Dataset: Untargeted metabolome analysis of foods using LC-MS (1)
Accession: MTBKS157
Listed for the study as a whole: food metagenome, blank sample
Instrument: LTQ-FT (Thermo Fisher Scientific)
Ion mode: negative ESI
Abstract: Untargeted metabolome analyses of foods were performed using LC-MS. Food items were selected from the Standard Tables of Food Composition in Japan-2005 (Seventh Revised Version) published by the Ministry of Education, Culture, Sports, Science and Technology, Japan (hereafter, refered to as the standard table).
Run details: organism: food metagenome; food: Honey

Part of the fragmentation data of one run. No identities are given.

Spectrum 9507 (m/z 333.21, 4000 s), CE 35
221.26	2
255.22	15
271.18	10
273.12	1
287.15	21
289.16	2
297.20	7
299.10	1
315.23	100
317.98	1

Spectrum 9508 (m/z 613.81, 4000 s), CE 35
256.05	55
451.00	46
478.36	58
524.00	32
539.02	54
567.20	100
568.01	45
572.44	59
595.31	40
596.40	82

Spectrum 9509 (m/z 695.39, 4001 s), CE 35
253.38	3
353.13	4
472.76	3
515.03	5
567.06	3
569.84	3
628.80	3
631.18	4
635.84	4
649.49	100

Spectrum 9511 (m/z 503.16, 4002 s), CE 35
161.01	40
178.95	55
263.05	43
323.23	100
341.09	61
455.29	72
457.31	59
458.58	55
472.49	54
484.73	83

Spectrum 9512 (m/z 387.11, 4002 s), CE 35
285.39	3
307.22	3
323.01	3
324.50	3
331.31	5
341.15	100
343.48	4
351.26	5
369.28	22
371.26	3

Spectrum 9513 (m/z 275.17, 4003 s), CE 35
112.99	1
257.18	100
259.16	3

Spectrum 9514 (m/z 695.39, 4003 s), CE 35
553.50	6
557.29	6
583.06	4
631.13	5
632.21	15
642.69	7
649.45	100
650.66	4
651.54	4
660.06	3

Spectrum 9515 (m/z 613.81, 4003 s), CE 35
327.10	34
341.49	36
399.40	33
477.47	34
528.70	33
567.38	52
569.28	51
570.66	90
595.43	100
596.14	61

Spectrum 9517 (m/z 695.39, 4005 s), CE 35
468.02	11
471.07	5
489.13	4
503.55	4
591.27	4
626.80	4
633.35	6
648.90	4
649.51	100
651.16	15

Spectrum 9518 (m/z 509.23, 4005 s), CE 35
285.00	2
329.29	100
343.12	3
347.28	5
389.28	5
463.23	3
467.50	2
473.59	4
491.04	6
500.26	3

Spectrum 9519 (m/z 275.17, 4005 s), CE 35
113.06	1
247.16	1
257.24	100
259.12	2

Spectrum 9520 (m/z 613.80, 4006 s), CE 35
240.95	47
330.23	44
358.25	56
495.12	46
523.06	100
567.08	79
570.09	53
577.36	54
594.10	45
595.92	50

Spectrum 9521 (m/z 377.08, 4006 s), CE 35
112.81	14
161.04	52
177.92	17
178.98	63
263.05	17
280.99	17
331.05	33
333.44	34
341.09	69
359.12	100

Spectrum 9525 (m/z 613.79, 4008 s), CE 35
264.76	43
422.21	27
451.28	43
452.60	33
478.28	38
556.76	26
569.40	26
577.32	27
595.14	100
596.42	76

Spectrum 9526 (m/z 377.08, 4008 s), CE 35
161.06	43
179.00	100
220.96	24
250.73	14
262.83	24
317.26	21
341.14	72
349.13	16
358.48	25
359.31	65

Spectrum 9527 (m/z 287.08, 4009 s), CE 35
124.91	61
143.09	32
161.00	18
179.03	24
197.07	19
225.20	24
239.23	13
241.18	21
243.10	66
269.23	100

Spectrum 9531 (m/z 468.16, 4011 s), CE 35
262.07	2
272.14	13
355.33	1
424.23	100
428.28	2
430.56	1
440.95	1
450.36	2

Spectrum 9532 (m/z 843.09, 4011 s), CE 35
452.44	40
511.24	28
513.32	22
571.29	52
616.82	26
797.02	46
799.46	20
824.48	100
825.25	41
825.86	32

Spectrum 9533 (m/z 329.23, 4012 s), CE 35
171.18	10
199.20	41
227.21	18
265.30	43
283.32	39
285.10	40
293.44	18
309.21	18
311.28	100
313.26	14

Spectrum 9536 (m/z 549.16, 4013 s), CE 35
197.21	7
341.22	10
459.27	8
503.21	100
507.41	7
521.47	6
522.09	7
530.44	7
531.46	7
532.44	4

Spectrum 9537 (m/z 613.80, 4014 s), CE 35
202.80	35
273.88	41
392.34	31
427.52	36
489.91	35
516.17	38
518.17	36
568.07	43
594.27	38
595.79	100

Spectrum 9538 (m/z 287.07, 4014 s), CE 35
112.93	8
124.99	47
143.00	15
160.93	22
179.01	30
225.17	21
227.20	10
241.23	22
242.96	47
269.15	100

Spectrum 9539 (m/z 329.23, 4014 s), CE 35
199.20	27
201.06	18
227.03	10
265.21	59
283.29	29
285.21	51
293.33	40
309.25	18
311.29	100
313.54	15

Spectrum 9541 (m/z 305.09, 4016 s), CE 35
124.92	18
142.99	55
160.89	23
179.12	13
215.06	30
245.06	14
261.13	20
275.15	27
286.25	100
287.15	86

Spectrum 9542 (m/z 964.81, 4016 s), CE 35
551.45	59
665.81	26
699.19	35
755.72	30
793.30	59
794.08	100
833.47	60
897.08	44
940.94	47
946.35	92

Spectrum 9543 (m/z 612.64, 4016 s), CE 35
299.37	100
308.91	36
353.26	35
471.16	34
514.30	45
566.12	81
568.30	80
574.35	33
583.99	32
594.37	38

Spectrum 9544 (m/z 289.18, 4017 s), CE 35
227.05	1
245.03	3
271.16	100
273.24	3

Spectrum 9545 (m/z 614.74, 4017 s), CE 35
435.59	93
495.54	20
506.07	34
517.10	37
569.95	82
571.20	26
586.63	24
587.23	30
595.36	25
596.43	100

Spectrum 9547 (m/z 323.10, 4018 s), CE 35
100.88	12
112.98	24
142.96	24
160.92	100
179.03	16
203.06	12
221.11	21
233.08	75
279.16	9
305.10	40

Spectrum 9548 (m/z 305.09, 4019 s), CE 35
112.92	18
142.97	69
161.00	30
197.10	19
214.97	25
261.28	21
275.03	21
277.17	13
286.25	91
287.20	100

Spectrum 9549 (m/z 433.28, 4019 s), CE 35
271.26	58
272.19	4
280.08	7
345.39	4
346.22	4
387.13	10
389.49	8
390.31	17
415.37	100
416.51	7

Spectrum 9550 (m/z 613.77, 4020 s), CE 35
327.05	33
344.11	27
457.22	30
467.37	24
498.45	22
567.15	86
576.27	27
584.63	59
595.26	100
596.24	37

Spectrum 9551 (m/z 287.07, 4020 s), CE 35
124.95	45
142.94	46
160.95	22
179.00	24
197.08	11
208.96	11
225.07	12
226.96	11
243.19	33
269.18	100

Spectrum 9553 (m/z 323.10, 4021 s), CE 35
101.01	23
112.92	33
142.96	23
161.05	100
179.04	13
203.08	14
221.13	26
233.03	83
275.09	12
305.18	42

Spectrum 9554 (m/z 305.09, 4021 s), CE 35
112.98	19
124.98	28
127.05	18
142.98	61
161.03	50
179.05	13
197.10	13
261.26	18
286.25	100
287.17	81

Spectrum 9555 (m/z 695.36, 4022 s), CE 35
383.32	2
427.33	5
503.22	3
515.38	100
622.56	4
630.78	3
652.27	2
674.96	4
677.50	6
681.94	3

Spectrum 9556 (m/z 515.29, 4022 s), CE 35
385.19	1
441.46	44
451.36	2
453.40	17
467.57	2
469.15	3
471.49	100
485.42	70
497.35	8

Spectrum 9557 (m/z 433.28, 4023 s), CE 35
253.28	5
271.20	56
272.40	7
280.08	11
313.36	2
368.93	3
387.27	10
390.19	35
415.28	100
416.43	8

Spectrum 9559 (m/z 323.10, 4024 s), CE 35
100.94	21
112.97	40
142.98	26
161.02	100
178.91	25
203.05	19
233.16	55
275.11	16
279.36	23
305.10	69

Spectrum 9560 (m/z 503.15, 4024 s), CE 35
161.07	28
178.95	37
221.02	43
323.11	91
340.96	69
369.36	86
443.08	46
457.25	100
459.73	38
485.52	38

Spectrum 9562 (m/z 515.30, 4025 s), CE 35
341.30	2
441.44	47
447.62	1
453.35	11
467.42	3
469.32	3
471.45	100
479.11	3
485.38	84
497.22	4

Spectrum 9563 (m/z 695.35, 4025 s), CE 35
251.46	2
329.49	2
515.39	100
517.35	4
532.97	3
635.96	3
649.18	11
651.60	3
656.85	3
677.07	2

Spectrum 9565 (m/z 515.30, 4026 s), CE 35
401.09	1
423.27	3
441.40	49
453.39	9
469.01	3
471.37	100
485.46	67
497.23	3
498.23	1

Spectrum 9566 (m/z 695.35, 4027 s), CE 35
515.45	100
527.28	4
583.30	4
628.66	3
646.92	3
648.92	4
650.05	3
651.02	3
652.11	3
677.72	6

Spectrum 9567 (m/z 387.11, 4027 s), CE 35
161.11	5
201.12	5
297.04	4
315.30	5
324.98	6
341.16	100
342.77	14
343.66	6
368.44	11
369.37	19

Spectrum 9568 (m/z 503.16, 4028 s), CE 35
161.05	32
179.03	45
221.07	45
263.04	31
280.67	34
323.17	100
369.44	56
413.11	36
457.26	65
485.19	29

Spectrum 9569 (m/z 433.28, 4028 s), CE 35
236.21	10
238.11	27
271.24	72
280.09	18
282.13	11
346.22	8
387.21	9
390.25	44
415.40	100
416.34	10

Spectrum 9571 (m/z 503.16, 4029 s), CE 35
160.93	42
221.05	57
323.12	71
341.15	43
369.45	100
389.39	39
423.51	40
457.46	56
459.31	39
485.28	63

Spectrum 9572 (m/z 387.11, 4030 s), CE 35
179.10	6
201.10	6
214.24	4
322.85	9
325.61	4
341.16	100
343.22	15
368.70	12
369.45	29
371.33	5

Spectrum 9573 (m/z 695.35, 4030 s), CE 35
371.03	9
507.45	5
515.36	34
516.43	100
559.05	7
582.33	5
633.24	14
649.65	10
660.36	5
666.24	6

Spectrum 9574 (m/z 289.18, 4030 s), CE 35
245.26	2
271.25	100
273.26	2

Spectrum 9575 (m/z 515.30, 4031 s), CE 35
423.64	3
434.48	5
441.39	15
442.40	40
453.53	4
454.44	9
471.44	29
472.45	100
485.40	11
486.46	52

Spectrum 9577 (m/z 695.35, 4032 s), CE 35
407.18	4
495.58	5
515.42	28
516.36	100
517.73	4
554.40	5
559.49	7
605.83	4
660.17	6
678.02	8

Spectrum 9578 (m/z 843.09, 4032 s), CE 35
417.42	51
513.19	38
558.46	59
655.11	87
739.67	88
745.63	42
766.42	34
811.25	33
813.05	100
823.13	82

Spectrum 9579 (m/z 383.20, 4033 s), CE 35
262.93	4
277.41	2
295.30	7
302.60	1
311.33	7
321.33	100
323.16	2
337.32	2
339.22	42
365.20	5

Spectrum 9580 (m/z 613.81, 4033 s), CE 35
343.06	26
347.40	29
350.00	33
421.13	43
503.40	28
515.27	31
567.00	100
568.51	45
583.28	36
590.23	54

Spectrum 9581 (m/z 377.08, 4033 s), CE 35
161.02	57
163.87	10
178.99	100
181.94	15
221.12	12
262.94	17
289.29	10
332.90	20
341.16	24
359.13	85

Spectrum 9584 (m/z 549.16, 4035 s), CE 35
369.30	3
383.18	2
436.62	3
443.34	3
449.11	3
451.26	2
460.00	4
503.31	100
505.36	4
519.07	2

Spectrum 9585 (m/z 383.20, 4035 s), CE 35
263.07	1
277.38	2
293.24	1
295.31	9
311.35	5
321.24	100
323.26	2
337.13	1
339.25	53
365.22	4

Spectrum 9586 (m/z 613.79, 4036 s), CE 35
397.30	47
499.14	47
515.72	48
525.77	66
535.00	49
542.81	51
553.57	79
567.07	55
569.05	100
595.74	90
